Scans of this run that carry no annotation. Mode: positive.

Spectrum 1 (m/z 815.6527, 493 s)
strong (>30%): 203.0887 366.1658 417.2594 471.3846 517.4890 573.4453 639.4931 797.1200 812.6320 812.6791 812.8441 813.0936 813.6291 814.0850

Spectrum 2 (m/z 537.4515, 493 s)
strong (>30%): 369.2372 535.4435
medium (5-30%): 120.9768 128.9610 130.0022 158.9776 170.0149 221.8124 259.1128 277.2065 280.1877 285.2030 337.8798 439.2196

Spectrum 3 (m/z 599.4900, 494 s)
strong (>30%): 317.2007
medium (5-30%): 226.9670 318.2048 319.2109 343.2856 344.2627 596.4566 596.6517 596.9528 597.4681 599.4907
weak (<5%): 315.1827 318.2729 572.0531

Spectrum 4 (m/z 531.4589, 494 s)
strong (>30%): 275.1862
medium (5-30%): 78.9852 105.0100 114.8659 249.1720 250.1675 261.1643 262.1739 276.1886 380.0602 465.3920 467.3761 529.4351
weak (<5%): 149.0166

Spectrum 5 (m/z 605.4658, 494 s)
strong (>30%): 161.0705 207.0819 257.1777 319.1753 347.2471 490.4218 545.4256 603.4740
medium (5-30%): 225.0959 226.0998 320.2236 365.1805 537.4437 602.4884

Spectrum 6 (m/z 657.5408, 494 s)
strong (>30%): 237.1131 251.1498 261.1639 361.2595 377.2613 399.2466 401.2639 402.2692 403.2856 405.2662 654.5848 655.5043 655.5967
medium (5-30%): 317.1999

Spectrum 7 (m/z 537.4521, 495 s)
strong (>30%): 535.3966
medium (5-30%): 116.0740 158.9742 161.0695 217.1155 265.9563 311.2008 335.1879 368.1017 399.3036 471.3616 472.3425 491.3490 535.3069

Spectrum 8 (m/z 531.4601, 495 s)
strong (>30%): 275.1622
medium (5-30%): 119.0906 119.1058 169.0993 191.1824 194.0942 217.0774 249.1500 261.1110 270.2314 276.1631 443.2628 487.3416 529.4285

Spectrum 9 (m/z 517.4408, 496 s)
strong (>30%): 233.1163
medium (5-30%): 89.0035 104.9988 110.0670 125.0661 174.8068 184.9240 233.1566 234.1207 235.1302 261.1520 307.1199 386.3524 515.3641

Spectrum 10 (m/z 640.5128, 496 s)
strong (>30%): 209.0746 243.1782 317.1711 365.1404 383.2009 427.3271 537.3884 538.3873 574.4550 575.4380 576.3580 637.4545 637.5588 638.4540

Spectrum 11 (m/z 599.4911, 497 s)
strong (>30%): 317.1734 345.2026
medium (5-30%): 261.1457 299.1673 318.1751 319.1784 346.2026
weak (<5%): 153.0899 156.0738 291.7808 301.1690 596.4237 597.4289 597.5181

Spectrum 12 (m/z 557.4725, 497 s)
strong (>30%): 275.1640 276.1682
medium (5-30%): 57.0220 103.9946 153.1143 276.1205 277.1822 299.1622 303.1552 305.1753 311.1757 311.2950 409.0131 554.4020

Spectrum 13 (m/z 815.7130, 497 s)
strong (>30%): 226.9462 233.1172 317.1736 471.2756 473.2474 487.3088 533.3065 561.4310 563.3989 811.6194 812.5754 812.5843 813.2081 813.9797

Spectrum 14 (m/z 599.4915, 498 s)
strong (>30%): 317.1723
medium (5-30%): 315.1561 318.1725 319.1827 345.2011 346.2138 347.2184 597.4514
weak (<5%): 158.9662 226.9653 236.9941 327.2506 343.2184 596.4446

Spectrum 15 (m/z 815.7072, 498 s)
strong (>30%): 143.0872 203.0799 226.9566 271.1500 485.2884 529.3091 531.3226 537.3904 561.3568 615.4337 757.4875 779.0269 812.8556 813.5857

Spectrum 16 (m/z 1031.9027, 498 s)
strong (>30%): 233.1155 234.1170 517.3837 518.3853 519.3954 521.3831 537.3971 1029.6637 1029.7312
medium (5-30%): 235.1340 501.2353 535.3893 1028.7689 1029.5436

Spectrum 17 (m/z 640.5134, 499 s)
strong (>30%): 189.1333 385.2337 386.2440 534.3897 537.3870 554.3952 616.7706 634.5270 635.8150 637.4486 637.4796 638.4471 638.5225 638.9388

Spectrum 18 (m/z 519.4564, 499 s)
strong (>30%): 233.1147 234.1160
medium (5-30%): 113.0767 129.0715 164.0836 195.1476 233.2617 235.1305 236.1338 279.1682 407.2448 443.3616 517.1729 517.3832

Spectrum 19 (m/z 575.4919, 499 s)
strong (>30%): 319.1875
medium (5-30%): 140.9471 174.1419 187.1504 265.9586 317.1693 319.1452 320.1899 421.3293 505.3788 556.4072 573.4095 573.4842 573.8962

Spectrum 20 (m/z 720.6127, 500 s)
strong (>30%): 158.9660 207.1808 433.2159 433.7505 435.2343 438.2847 465.2697 494.3707 541.8811 561.4030 563.4139 650.4646 717.5013 718.4966

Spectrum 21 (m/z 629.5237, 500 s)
strong (>30%): 173.1559 345.2053 347.2197 609.0807 626.4406 627.4605
medium (5-30%): 205.7750 231.1939 305.1718 317.1437 317.1750 375.2057 427.3093 608.7500

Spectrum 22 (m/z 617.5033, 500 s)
strong (>30%): 317.1705 331.1487 333.1669 334.1717 335.1776 361.2037 615.4128 615.4304
medium (5-30%): 121.0250 150.8880 218.0857 233.0807 318.1913 553.4173

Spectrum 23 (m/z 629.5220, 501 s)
strong (>30%): 173.1512 214.1567 226.9546 231.1977 311.2121 345.1982 346.2070 347.2247 372.2415 375.2136 561.3970 626.4280 626.4813 627.4619

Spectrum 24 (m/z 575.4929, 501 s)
strong (>30%): 319.1881 573.4066
medium (5-30%): 158.9761 257.1313 299.2872 317.1794 320.1909 321.1885 345.9386 437.2032 497.0189 555.3761 556.4575 575.4927

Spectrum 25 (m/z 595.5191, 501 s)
strong (>30%): 109.1093 147.1232 164.1066 168.9823 202.0779 313.1980 372.8656 376.8852 457.3171 496.3142 583.8767 592.4734 593.4400 593.4854

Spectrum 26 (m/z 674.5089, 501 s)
strong (>30%): 640.4459 640.9443 641.4450
medium (5-30%): 226.9542 235.1321 265.9626 317.1685 348.2259 417.2263 419.2347 535.4095 641.9554 671.4887 672.4958

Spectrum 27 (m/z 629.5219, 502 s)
strong (>30%): 117.0915 173.1536 214.1559 231.1969 346.2065 347.2186 429.2803 487.3298 562.4188 608.7520 626.9242 627.4326 627.4681 627.7635

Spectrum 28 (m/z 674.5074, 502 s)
strong (>30%): 640.4437 640.9472 641.4476
medium (5-30%): 226.9528 265.9605 347.2153 365.1295 379.2419 391.2413 417.2281 469.9204 641.9488 671.4960 672.4839

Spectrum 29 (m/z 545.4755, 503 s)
strong (>30%): 261.1458
medium (5-30%): 133.1012 175.0353 212.1419 251.1243 257.8812 261.1865 262.1504 263.1584 291.1918 485.2615 498.4075 543.3748 543.4209

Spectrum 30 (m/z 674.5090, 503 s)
strong (>30%): 640.4441 640.9455 641.4454
medium (5-30%): 158.9624 226.9481 265.9644 317.1747 347.2256 379.2495 391.2511 417.2214 641.9582 671.5032 672.4945

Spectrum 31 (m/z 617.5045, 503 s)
strong (>30%): 261.1472 267.1177 333.1662 335.1889 361.1920 615.1669 615.4286 615.9216
medium (5-30%): 273.1476 361.2345 568.7775 614.4403 614.4869 614.9549

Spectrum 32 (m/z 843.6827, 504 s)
strong (>30%): 265.9628 774.5538 840.5629 840.6035 841.5756
medium (5-30%): 266.0009 307.0323 366.1382 473.4067 498.9004 545.4374 677.4928 744.5012 840.7538

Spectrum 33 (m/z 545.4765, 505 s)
strong (>30%): 261.1461
medium (5-30%): 262.1505
weak (<5%): 105.0699 109.0615 127.0732 145.1012 155.0641 209.0772 261.0738 263.1504 267.1535 289.1791 290.1726 543.3747

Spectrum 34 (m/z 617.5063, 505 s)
strong (>30%): 331.1839 333.1686 361.2373 614.4342 615.4258 615.4551
medium (5-30%): 275.1936 291.1555 291.2032 349.2122 363.2014 413.1693 573.3910 615.5170

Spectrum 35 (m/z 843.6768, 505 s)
strong (>30%): 345.7205 469.9286 585.3517 841.2372 841.5821 841.6749
medium (5-30%): 261.1505 265.1389 279.1385 401.9597 473.3077 545.4132 701.5165 774.0613

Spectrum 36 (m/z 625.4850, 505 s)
strong (>30%): 173.1569 216.9233 274.2464 342.2316 345.1936 367.2387 387.3087 451.2051 511.4594 602.4138 621.4490 622.4675 623.4199 623.4768

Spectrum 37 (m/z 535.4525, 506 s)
strong (>30%): 130.9718 164.9587 175.1539 197.9748 249.1620 259.0931 262.1074 276.7981 291.1866 338.2924 432.3690 505.1967 533.3776 533.4376

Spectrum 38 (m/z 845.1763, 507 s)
strong (>30%): 843.5936
medium (5-30%): 197.9776 226.9556 284.9966 365.1344 489.0233 536.4151 775.0860 798.1898 814.5790 841.5823 842.5757 842.5968 842.6804

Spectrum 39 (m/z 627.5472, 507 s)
strong (>30%): 345.2078 347.2282 625.4141
medium (5-30%): 135.1117 225.1102 343.1841 359.2068 369.2731 374.2084 391.6745 447.2901 483.3759 624.9454 625.9210

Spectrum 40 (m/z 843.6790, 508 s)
strong (>30%): 135.0124 226.9512 261.1329 265.9691 446.3780 494.2526 507.3623 604.3796 839.5997 840.0768 840.5464 840.5817 841.5889 841.6547

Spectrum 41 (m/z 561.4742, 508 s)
strong (>30%): 115.8575 149.0787 151.9501 249.1401 271.0519 275.1319 278.1530 280.1529 297.1757 301.1137 303.1876 381.9831 559.3891 559.4416

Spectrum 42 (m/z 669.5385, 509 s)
strong (>30%): 226.9702 265.9849 415.3541 417.2645 647.8193 666.5280 666.6031 667.5093
medium (5-30%): 361.2645 387.2910 415.2358 666.1907 667.5502 668.0089

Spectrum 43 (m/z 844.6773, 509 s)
strong (>30%): 198.9892 226.9728 227.9759 265.9921 571.4667 821.6450 836.7569 841.1611 841.6494 841.7090 842.3279 842.6724 842.7364 843.1614

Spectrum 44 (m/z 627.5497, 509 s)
strong (>30%): 219.0815 283.1743 300.2118 343.2310 345.2332 346.2408 365.2952 371.2759 561.4568 583.5381 609.1288 624.5282 625.5162 625.9633

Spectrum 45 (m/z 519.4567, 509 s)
strong (>30%): 235.1513
medium (5-30%): 103.0666 135.1209 151.0012 209.1614 234.1363 236.1506 245.1316 249.1708 263.1805 307.2018 419.9426 457.3987 475.3838

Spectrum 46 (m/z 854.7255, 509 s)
strong (>30%): 157.1099 158.9784 213.1822 226.9730 261.1680 298.8420 423.1681 503.4261 543.3782 598.4785 719.0829 850.6415 851.6496 852.6875

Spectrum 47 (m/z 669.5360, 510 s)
strong (>30%): 158.9771 226.9695 317.2085 359.2122 361.2637 415.2320 415.3573 417.2569 666.5043 666.5546 667.0676 667.5120 667.5327 667.5502

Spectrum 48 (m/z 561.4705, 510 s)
strong (>30%): 561.4626
medium (5-30%): 123.1271 252.1487 275.1603 277.1596 278.1762 279.2054 280.1765 305.1850 319.2230 486.5081 533.7275 559.4426 559.5718

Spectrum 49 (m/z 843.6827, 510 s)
strong (>30%): 226.9736 265.9801 333.9639 354.2918 356.2597 469.9665 757.4747 776.6188 814.6302 840.6299 840.6978 841.0004 841.6558 841.7222

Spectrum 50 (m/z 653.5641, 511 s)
strong (>30%): 233.0943 371.2733 400.9990 401.2649 651.5219
medium (5-30%): 159.0147 224.0204 239.1436 243.9619 283.2539 368.2079 402.2619 650.5446 651.5409

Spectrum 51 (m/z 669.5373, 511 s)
strong (>30%): 158.9657 226.9534 265.9593 317.1896 359.2230 361.2368 417.2263 640.4514 665.9632 666.4805 666.5541 666.7885 667.4638 667.4803

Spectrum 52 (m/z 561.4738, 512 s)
strong (>30%): 107.0831 168.1457 184.8882 251.1228 275.1241 303.2182 305.1767 315.2926 371.3195 495.2645 496.4202 559.3898 559.4252 559.8815

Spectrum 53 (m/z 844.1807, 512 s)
strong (>30%): 265.9612 448.3707 561.3981 587.3488 588.3728 779.6013 840.5460 841.5902 842.5859
medium (5-30%): 280.2723 296.9454 335.2133 475.3206 531.3994

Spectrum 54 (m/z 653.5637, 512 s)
strong (>30%): 401.2299
medium (5-30%): 158.9635 271.0121 271.0710 371.2391 372.2378 373.2302 402.2296 583.4293 587.3804 650.4255 651.1392 651.4689 651.7025

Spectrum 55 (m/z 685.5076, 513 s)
strong (>30%): 226.9496 399.2160 401.2305 402.2293 403.2489 405.2262 429.2666 681.5449 682.1744 682.4865 683.4574 683.4757 683.4909 683.5131

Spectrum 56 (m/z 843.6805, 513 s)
strong (>30%): 226.9488 265.9676 365.1380 532.4470 775.5375 777.5870 778.5807 820.2119 840.5754 840.6911 841.2590 841.5772 841.6292
medium (5-30%): 839.6133

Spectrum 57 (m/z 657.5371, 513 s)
strong (>30%): 401.2301
medium (5-30%): 261.1497 317.1756 375.1795 387.2707 402.2315 531.3922 654.4395 654.5165 654.9280 655.4544 655.4882
weak (<5%): 347.2123 377.2282

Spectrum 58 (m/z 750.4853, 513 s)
strong (>30%): 709.3828 710.3813 711.3817 712.3814
medium (5-30%): 315.0536 471.1486 669.9926 685.4226 685.4582 693.3453 694.3486 695.3492 713.3834 748.5071

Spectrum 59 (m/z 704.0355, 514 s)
strong (>30%): 226.9510 669.4627 669.9695 670.4697 701.4988
medium (5-30%): 261.1488 361.2411 362.9287 365.1346 417.2275 663.4551 670.9695 700.4861 702.5021

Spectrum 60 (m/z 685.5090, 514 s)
strong (>30%): 401.2300 429.2649
medium (5-30%): 129.9836 317.1818 375.2386 401.1864 401.2761 402.2359 403.2429 404.2326 404.2421 638.0637 683.4795 683.5076

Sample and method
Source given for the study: LapTop
MS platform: maXis
Study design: 47 runs from 96-well plate positions, measured on a maXis instrument.
Project: LapTop v2
